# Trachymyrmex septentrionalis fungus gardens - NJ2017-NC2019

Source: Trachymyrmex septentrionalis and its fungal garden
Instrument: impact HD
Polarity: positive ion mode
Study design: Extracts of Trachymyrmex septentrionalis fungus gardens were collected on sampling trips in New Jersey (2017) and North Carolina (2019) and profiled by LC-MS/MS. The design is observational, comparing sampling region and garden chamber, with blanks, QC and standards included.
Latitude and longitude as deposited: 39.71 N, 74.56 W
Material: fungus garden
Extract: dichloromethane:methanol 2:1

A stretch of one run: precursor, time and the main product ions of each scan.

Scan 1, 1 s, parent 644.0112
582.0230:9 602.0218:16 644.0085:100

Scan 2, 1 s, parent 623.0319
331.9437:10 393.9647:19 413.9709:13 415.9671:13 455.9833:17 475.9901:18 477.9856:31 540.0040:90 558.0153:30 623.0318:100

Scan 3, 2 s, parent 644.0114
602.0190:30 603.0173:5 644.0089:100

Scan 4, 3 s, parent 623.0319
331.9444:9 393.9640:18 413.9701:12 415.9667:10 455.9832:18 475.9900:18 477.9856:32 540.0038:80 558.0148:25 623.0322:100

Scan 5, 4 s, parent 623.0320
393.9641:19 413.9711:11 415.9672:12 455.9828:16 475.9896:19 477.9852:30 540.0042:90 541.0057:10 558.0158:28 623.0322:100

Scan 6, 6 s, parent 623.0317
393.9642:18 413.9704:13 415.9667:12 455.9835:17 475.9899:19 477.9855:36 540.0043:90 541.0063:10 558.0153:27 623.0319:100

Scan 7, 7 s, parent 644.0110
582.0140:10 602.0201:21 603.0262:5 644.0099:100

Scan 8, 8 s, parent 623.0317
331.9453:11 393.9633:17 413.9717:13 415.9670:12 455.9824:18 475.9891:19 477.9859:32 540.0040:88 558.0150:28 623.0318:100

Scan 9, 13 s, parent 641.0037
602.0198:100 622.0200:27 641.0082:20

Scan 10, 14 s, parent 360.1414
84.9975:100 91.0087:6 96.9995:36 99.0151:11 109.0009:19 115.0123:12 127.0136:66 145.0263:85 163.0380:20 205.0505:7

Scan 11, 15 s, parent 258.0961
86.0661:26 98.9550:13 104.0788:68 105.0816:3 124.0135:3 124.9744:100 142.9867:2 166.0415:10 184.0537:64 258.0953:4

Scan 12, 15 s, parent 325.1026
69.0006:4 84.9978:51 96.9990:18 109.0011:11 115.0124:5 127.0139:22 145.0266:15 175.0374:100 192.0699:9 210.0625:34

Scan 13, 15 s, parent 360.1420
69.0001:8 84.9977:100 96.9995:40 99.0152:11 109.0010:23 115.0122:8 127.0138:64 145.0262:66 163.0383:17 210.0629:13

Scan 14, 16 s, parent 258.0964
86.0660:29 98.9551:17 104.0791:70 118.0596:3 124.0135:11 124.9745:100 142.9877:3 166.0416:8 184.0540:60 258.0961:4

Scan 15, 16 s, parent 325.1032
69.0006:10 84.9979:85 96.9998:31 109.0007:15 115.0123:8 127.0133:40 145.0264:31 175.0366:49 192.0689:15 210.0624:100

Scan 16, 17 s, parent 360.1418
84.9979:100 91.0093:10 97.0000:27 99.0171:12 109.0000:13 127.0142:71 145.0267:60 158.9752:8 163.0390:15 210.0643:12

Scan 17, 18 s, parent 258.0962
86.0658:26 98.9541:14 104.0787:78 116.9594:4 123.0282:5 124.0135:29 124.9741:100 138.9495:6 166.0422:8 184.0534:52

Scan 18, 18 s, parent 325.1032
84.9975:100 87.0149:9 96.9995:19 109.0011:34 127.0134:65 128.0152:8 145.0258:32 163.0365:7 175.0377:86 192.0707:29

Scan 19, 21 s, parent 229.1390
70.0321:18 84.0498:5 96.0526:9 114.0292:8 116.0438:5 124.0499:5 142.0630:100 143.0658:9 165.0810:5 229.1386:83

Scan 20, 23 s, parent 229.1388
70.0321:19 114.0289:7 116.0447:4 124.0519:8 126.0665:5 142.0625:100 143.0664:5 154.0648:4 170.0588:4 229.1388:82

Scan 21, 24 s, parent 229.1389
70.0321:19 96.0520:7 114.0279:11 116.0433:4 124.0521:5 126.0667:3 142.0627:100 143.0660:8 170.0614:5 229.1385:81

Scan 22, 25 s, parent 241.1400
58.0334:1 84.0505:8 100.0830:1 116.0444:1 126.0298:2 128.0874:3 144.0789:2 168.0822:3 196.0791:13 241.1395:100

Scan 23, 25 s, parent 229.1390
70.0327:19 96.0510:3 98.0315:3 114.0279:8 116.0427:2 124.0505:4 126.0658:4 142.0628:100 143.0657:3 229.1392:83

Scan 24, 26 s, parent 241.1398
70.0297:2 84.0499:8 128.0826:9 144.0802:3 163.9773:3 168.0817:2 196.0445:2 196.0779:11 213.1483:2 241.1394:100

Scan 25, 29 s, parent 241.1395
84.0513:10 98.0704:5 109.0020:4 121.0361:7 127.0267:6 128.0817:15 137.0036:4 196.0802:8 241.1397:100

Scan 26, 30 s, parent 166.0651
77.0064:3 79.0218:5 91.0244:11 93.0395:4 103.0263:79 104.0291:5 107.0217:3 118.0392:2 120.0546:100 121.0588:6

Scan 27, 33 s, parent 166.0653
77.0070:5 79.0235:5 91.0243:10 93.0405:8 95.0199:3 103.0261:82 104.0297:6 107.0217:2 120.0548:100 121.0581:6

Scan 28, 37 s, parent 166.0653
77.0066:4 79.0225:4 84.9285:13 91.0240:6 93.0408:4 102.0166:3 103.0256:74 104.0329:3 120.0548:100 121.0591:9

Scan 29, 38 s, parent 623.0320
331.9439:12 393.9647:22 413.9717:13 415.9672:12 455.9832:21 475.9898:23 477.9850:40 540.0043:98 558.0140:35 623.0320:100

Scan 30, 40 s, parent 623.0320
393.9635:22 413.9717:14 415.9675:13 455.9825:20 475.9901:22 477.9863:38 540.0045:95 541.0069:11 558.0162:31 623.0319:100

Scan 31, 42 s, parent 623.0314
331.9439:13 393.9652:21 413.9706:13 415.9671:14 455.9828:18 475.9908:19 477.9857:34 540.0043:91 558.0154:27 623.0317:100

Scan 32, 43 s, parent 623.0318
331.9439:11 393.9634:22 413.9716:14 415.9672:13 455.9819:18 475.9909:21 477.9858:35 540.0035:98 558.0154:31 623.0318:100

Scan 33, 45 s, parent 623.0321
331.9441:11 393.9637:20 413.9707:15 415.9660:11 455.9832:17 475.9905:21 477.9859:34 540.0042:93 558.0144:29 623.0320:100

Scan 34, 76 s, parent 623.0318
331.9443:13 393.9641:22 413.9708:15 415.9660:13 455.9824:19 475.9898:20 477.9852:36 540.0042:95 558.0156:29 623.0316:100

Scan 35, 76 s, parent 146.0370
80.9604:3 91.0245:15 104.0215:4 117.0314:11 118.0379:9 128.0257:5 146.0363:100

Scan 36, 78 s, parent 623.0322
331.9447:11 393.9641:19 413.9709:13 415.9664:12 455.9829:16 475.9904:20 477.9856:37 540.0038:92 558.0151:30 623.0318:100

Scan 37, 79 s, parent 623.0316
331.9433:10 393.9636:19 413.9705:12 415.9666:11 455.9829:16 475.9901:19 477.9851:35 540.0037:91 558.0150:28 623.0316:100

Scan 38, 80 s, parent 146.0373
91.0239:14 92.0278:5 104.0234:7 105.0180:4 117.0319:13 118.0378:21 128.0243:8 146.0370:100

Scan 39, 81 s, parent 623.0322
331.9456:13 393.9654:23 413.9713:15 415.9671:15 455.9832:22 475.9896:21 477.9853:38 540.0043:98 558.0159:35 623.0322:100

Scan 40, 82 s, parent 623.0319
331.9442:11 393.9649:24 413.9698:16 415.9669:14 455.9830:21 475.9896:23 477.9862:38 540.0035:96 558.0143:32 623.0311:100

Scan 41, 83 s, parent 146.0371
91.0256:18 95.0170:5 104.0237:5 117.0309:13 118.0399:6 146.0363:100

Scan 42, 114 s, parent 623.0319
393.9638:19 413.9708:12 415.9665:11 455.9824:18 475.9906:21 477.9854:35 540.0049:93 541.0054:9 558.0150:31 623.0321:100

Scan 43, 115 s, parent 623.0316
331.9448:11 393.9642:24 413.9714:14 415.9655:13 455.9831:21 475.9900:22 477.9863:35 540.0040:91 558.0152:30 623.0319:100

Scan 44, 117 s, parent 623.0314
331.9446:9 393.9634:20 413.9717:14 415.9663:11 455.9840:16 475.9914:18 477.9851:32 540.0046:93 558.0158:30 623.0317:100

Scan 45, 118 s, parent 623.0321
331.9450:12 393.9631:20 413.9702:13 415.9671:12 455.9830:18 475.9904:20 477.9863:36 540.0044:91 558.0154:29 623.0319:100

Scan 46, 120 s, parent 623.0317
331.9447:11 393.9635:22 413.9710:13 415.9661:13 455.9822:18 475.9895:21 477.9854:39 540.0039:94 558.0145:30 623.0316:100

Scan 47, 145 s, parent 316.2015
81.0389:10 84.0534:5 95.0562:4 100.9964:4 102.0632:100 103.0667:4 115.0127:10 123.0908:42 128.0827:13 316.2015:20

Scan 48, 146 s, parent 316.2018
81.0390:9 84.0502:7 95.0560:4 102.0635:100 103.0664:8 115.0143:10 123.0910:34 128.0823:12 173.1057:4 316.2000:17

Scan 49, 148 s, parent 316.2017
81.0379:11 84.0496:12 95.0566:3 102.0631:100 103.0660:4 115.0118:13 123.0910:28 128.0813:10 177.0704:4 316.2006:15

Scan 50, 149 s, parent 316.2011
81.0393:13 84.0502:11 86.0658:8 91.0242:6 102.0632:100 103.0667:7 123.0910:39 124.0939:6 261.0535:8 316.1992:16

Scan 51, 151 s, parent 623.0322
331.9436:12 393.9630:25 413.9710:14 415.9666:14 455.9829:19 475.9897:23 477.9850:38 540.0036:95 558.0145:31 623.0320:100

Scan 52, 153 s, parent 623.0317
331.9442:15 393.9633:21 413.9702:12 415.9671:15 455.9830:18 475.9904:22 477.9849:37 540.0043:93 558.0142:31 623.0312:100

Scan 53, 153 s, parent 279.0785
92.0195:22 108.0168:59 122.0459:8 124.0612:100 125.0640:7 155.9893:43 186.0146:25 204.0259:61 213.0962:23 279.0787:13

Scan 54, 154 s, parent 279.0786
92.0200:29 108.0167:67 122.0459:9 124.0615:100 125.0645:5 155.9893:42 186.0137:25 204.0260:57 213.0969:18 279.0786:12

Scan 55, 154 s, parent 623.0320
331.9441:12 393.9631:22 413.9705:14 415.9655:13 455.9823:20 475.9895:22 477.9845:37 540.0035:96 558.0146:28 623.0315:100

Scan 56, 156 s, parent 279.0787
92.0201:25 108.0169:62 122.0453:9 124.0615:100 125.0642:6 155.9895:44 186.0138:23 204.0258:51 213.0967:19 279.0784:10

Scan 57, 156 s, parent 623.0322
331.9448:10 393.9636:20 413.9706:13 415.9662:11 455.9822:17 475.9895:21 477.9846:34 540.0040:89 558.0153:28 623.0325:100

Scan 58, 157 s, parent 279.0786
92.0200:26 108.0169:60 122.0458:11 124.0616:100 125.0641:6 155.9892:42 186.0140:28 204.0262:53 213.0966:18 279.0782:9

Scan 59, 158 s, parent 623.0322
393.9637:19 413.9711:11 415.9663:11 455.9831:16 475.9893:18 477.9859:35 540.0029:83 541.0052:10 558.0155:28 623.0316:100

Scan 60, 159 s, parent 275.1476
83.0543:58 85.0086:85 91.0241:66 93.0400:50 95.0562:72 119.0588:72 137.0720:58 154.1001:100 164.0861:44 182.0981:67

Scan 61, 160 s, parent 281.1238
92.0200:39 108.0169:82 120.0543:44 124.0614:100 125.0632:12 155.9894:30 186.0145:23 204.0266:65 213.0974:29 281.1240:17

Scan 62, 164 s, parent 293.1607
95.0576:4 109.0742:5 158.0391:5 165.0358:3 173.0756:3 174.0536:3 217.0809:3 275.1475:12 291.1089:4 293.1599:100

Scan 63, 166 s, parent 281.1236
110.0341:5 124.0615:12 151.0213:5 161.0755:5 163.0183:7 203.9902:12 204.0246:7 219.0115:9 263.0050:100 264.0070:9

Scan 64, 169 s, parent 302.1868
81.0383:10 105.0421:9 107.0584:12 125.0675:8 136.0881:11 153.0684:9 159.0458:9 238.1661:77 256.1772:100 257.1797:17

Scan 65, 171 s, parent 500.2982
185.0760:2 265.0952:3 365.1868:3 468.2739:3 482.2847:13 483.2931:4 497.2365:4 498.2312:4 498.2857:5 500.2983:100

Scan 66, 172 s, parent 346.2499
95.0562:19 153.1050:28 158.0954:26 250.1658:20 250.2030:19 252.1826:77 268.2136:29 270.1929:100 310.2262:34 328.2383:29

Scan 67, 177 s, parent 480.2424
135.0925:19 153.1055:13 163.0912:12 181.1017:19 213.1322:52 214.1348:8 316.1672:28 348.1947:100 349.1960:27 480.2406:43

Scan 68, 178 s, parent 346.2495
86.0649:17 140.0823:17 250.1690:20 252.1810:55 268.1750:19 268.2130:24 270.1928:100 271.1954:14 310.2265:26 328.2368:29

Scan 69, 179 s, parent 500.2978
121.0615:1 134.0724:3 135.0814:2 214.1076:2 333.2003:1 454.2945:2 482.2865:12 483.2913:5 484.2933:1 500.2976:100

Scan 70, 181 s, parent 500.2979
134.0718:3 188.1257:5 456.3086:9 457.3127:4 482.2882:16 483.2938:5 484.3032:13 485.3073:5 498.2794:4 500.2984:100

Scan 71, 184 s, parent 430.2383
81.0386:4 99.0152:9 102.0632:7 115.0128:14 123.0911:15 159.0436:42 216.1060:100 217.1096:14 242.1251:6 430.2382:13

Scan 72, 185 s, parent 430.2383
99.0156:9 102.0633:6 115.0125:19 123.0903:20 159.0433:43 176.0737:6 216.1064:100 217.1102:14 242.1247:5 430.2382:8

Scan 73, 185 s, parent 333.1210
97.0357:7 109.0394:6 131.0585:6 137.0726:8 146.0397:6 168.0390:6 207.0814:100 211.0922:7 253.1425:6 333.1229:36

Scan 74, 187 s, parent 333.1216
125.0704:7 143.0632:7 145.0812:10 147.0597:13 169.0768:10 207.0826:100 208.0831:13 269.1754:9 288.1844:7 333.1190:29

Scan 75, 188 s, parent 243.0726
130.0412:8 145.0519:20 170.0502:33 172.0662:100 173.0686:8 198.0468:88 199.0513:8 200.0634:11 216.0603:60 243.0726:48

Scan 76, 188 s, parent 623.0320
331.9442:11 393.9640:18 413.9713:14 415.9664:12 455.9820:16 475.9899:20 477.9846:32 540.0042:91 558.0135:28 623.0317:100

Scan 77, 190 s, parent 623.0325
331.9452:11 393.9636:23 413.9713:15 415.9673:12 455.9827:18 475.9897:21 477.9859:35 540.0044:93 558.0146:31 623.0318:100

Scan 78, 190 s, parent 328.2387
86.0656:31 95.0570:19 157.1127:16 158.0959:17 252.1827:73 268.2159:47 270.1928:100 292.2156:28 310.2248:39 328.2392:17

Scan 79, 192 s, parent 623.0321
331.9438:12 393.9646:21 413.9710:14 415.9666:12 455.9838:19 475.9903:22 477.9860:38 540.0044:97 558.0153:34 623.0320:100

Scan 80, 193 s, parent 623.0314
331.9441:10 393.9644:21 413.9714:17 415.9667:13 455.9839:18 475.9903:22 477.9856:37 540.0034:93 558.0148:33 623.0315:100

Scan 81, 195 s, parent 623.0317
331.9446:10 393.9645:20 413.9714:12 415.9673:11 455.9829:17 475.9901:18 477.9855:32 540.0042:88 558.0159:29 623.0312:100

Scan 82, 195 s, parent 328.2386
95.0562:21 112.0853:21 184.1164:21 208.1154:14 250.2023:14 252.1819:97 268.2140:50 270.1928:100 292.2156:27 310.2281:24

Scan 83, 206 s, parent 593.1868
285.0638:100 286.0669:19 287.0696:2 309.1929:11 310.2011:2 447.1226:6

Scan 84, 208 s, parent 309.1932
95.0558:6 109.0733:7 133.0778:7 138.1040:12 145.0786:6 147.0218:10 291.1818:9 292.2183:20 307.1404:7 309.1926:100

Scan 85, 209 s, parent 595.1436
119.0231:6 147.0211:100 148.0245:11 165.0340:4 285.0645:3 287.0429:32 288.0457:6 291.0744:9 309.0842:2

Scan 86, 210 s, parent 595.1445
119.0229:7 147.0211:100 148.0247:11 165.0327:2 287.0430:34 288.0451:6 291.0748:7

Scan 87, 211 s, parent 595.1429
119.0236:5 147.0212:100 148.0243:12 287.0425:66 288.0468:12 291.0741:3 557.3072:3 593.3232:2

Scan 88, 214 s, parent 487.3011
133.0770:16 159.0955:28 161.0749:17 171.0974:17 173.1116:24 175.1269:17 191.1244:16 217.1068:33 485.2831:59 487.3012:100

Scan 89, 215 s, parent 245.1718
79.0233:14 85.0092:30 91.0241:18 107.0583:12 135.0934:12 142.1356:100 170.1326:95 171.1342:11 185.1343:51 245.1696:24

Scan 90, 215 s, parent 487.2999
121.0752:18 159.0963:19 161.1110:18 173.1127:21 175.0906:18 217.1068:20 443.3117:18 485.2531:23 485.2834:47 487.3000:100

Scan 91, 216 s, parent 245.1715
74.0266:7 85.0083:39 93.0403:13 97.0357:14 107.0580:7 142.1355:100 152.1203:12 170.1333:66 185.1352:38 245.1710:12

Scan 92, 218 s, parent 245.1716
82.0327:16 85.0093:47 93.0397:13 97.0359:12 142.1359:100 152.1202:16 170.1345:74 171.1360:11 185.1334:41 245.1686:12

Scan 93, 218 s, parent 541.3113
107.0568:2 109.0729:2 157.0792:2 185.1129:2 187.0923:2 229.1277:2 392.1758:3 538.2942:2 539.2728:9 541.3107:100

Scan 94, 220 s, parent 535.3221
97.0000:13 133.0768:10 159.0946:14 161.1126:11 173.1121:20 287.0423:100 288.0453:18 497.2850:17 533.2682:16 533.3076:15

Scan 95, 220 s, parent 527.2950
149.0741:5 233.0999:5 469.2527:92 470.2545:24 471.2612:5 483.2657:6 485.2796:7 511.3044:12 525.2806:38 527.2940:100

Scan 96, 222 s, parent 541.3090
161.1100:6 177.1080:6 485.2835:7 497.2574:7 497.3229:6 525.2829:10 538.2576:8 539.2635:36 539.2913:39 541.3104:100

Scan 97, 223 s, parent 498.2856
125.9965:100 159.0953:11 173.1122:6 319.2325:13 337.2433:29 338.2485:7 355.2552:28 356.2566:7 462.2622:9 480.2734:15

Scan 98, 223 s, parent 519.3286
145.0777:10 147.9810:100 159.0957:12 173.1121:21 185.1130:13 191.1250:12 203.1238:13 259.1192:20 517.3135:33 519.3265:18

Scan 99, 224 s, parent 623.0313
331.9432:12 393.9638:25 413.9709:14 415.9666:17 455.9834:23 475.9885:25 477.9855:41 540.0040:98 558.0158:34 623.0312:100

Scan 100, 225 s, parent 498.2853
119.0590:9 125.9967:100 145.0782:9 159.0961:18 161.1115:8 173.1115:12 185.1126:9 187.1280:9 483.3082:9 496.2677:9
